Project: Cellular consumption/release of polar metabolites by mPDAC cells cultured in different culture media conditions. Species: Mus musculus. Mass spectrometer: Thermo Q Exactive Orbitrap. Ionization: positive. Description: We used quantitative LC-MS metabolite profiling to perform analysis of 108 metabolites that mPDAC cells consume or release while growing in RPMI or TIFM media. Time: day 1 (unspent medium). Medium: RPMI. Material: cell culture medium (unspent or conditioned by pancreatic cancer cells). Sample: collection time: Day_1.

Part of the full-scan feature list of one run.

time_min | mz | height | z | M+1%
5.18 | 218.139 | 9.9e4 | - | -
5.18 | 638.183 | 9.1e4 | - | -
5.18 | 238.200 | 6.7e4 | - | -
5.18 | 255.145 | 6.1e4 | - | -
5.18 | 193.127 | 5.9e4 | - | -
5.18 | 175.098 | 5.0e4 | - | -
5.18 | 256.176 | 4.9e4 | - | -
5.18 | 334.311 | 4.5e4 | - | -
5.18 | 410.285 | 4.1e4 | - | -
5.20 | 228.173 | 4.8e5 | - | -
5.20 | 117.093 | 1.2e5 | - | -
5.20 | 117.066 | 1.2e5 | - | -
5.20 | 292.119 | 1.1e5 | - | -
5.20 | 324.092 | 8.6e4 | - | -
5.20 | 89.079 | 7.3e4 | - | -
5.20 | 553.947 | 6.2e4 | - | -
5.20 | 214.181 | 6.1e4 | - | -
5.20 | 140.119 | 5.4e4 | - | -
5.20 | 212.165 | 4.6e4 | - | -
5.20 | 136.097 | 4.5e4 | - | -
5.20 | 90.055 | 4.2e4 | - | -
5.20 | 156.102 | 4.1e4 | - | -
5.20 | 186.149 | 4.0e4 | - | -
5.22 | 184.097 | 1.3e5 | - | -
5.22 | 159.546 | 1.1e5 | - | -
5.22 | 117.076 | 1.1e5 | - | -
5.22 | 328.173 | 9.8e4 | - | -
5.22 | 424.116 | 9.3e4 | - | -
5.22 | 243.104 | 8.7e4 | - | -
5.22 | 264.124 | 7.4e4 | - | -
5.22 | 117.104 | 5.9e4 | - | -
5.22 | 159.604 | 5.0e4 | - | -
5.22 | 312.134 | 4.4e4 | - | -
5.24 | 361.174 | 2.9e5 | 1 | 12
5.24 | 531.291 | 5.2e4 | - | -
5.26 | 152.071 | 2.1e5 | - | -
5.26 | 237.087 | 1.4e5 | - | -
5.26 | 117.098 | 1.1e5 | - | -
5.26 | 162.113 | 4.7e4 | - | -
5.26 | 208.133 | 4.3e4 | - | -
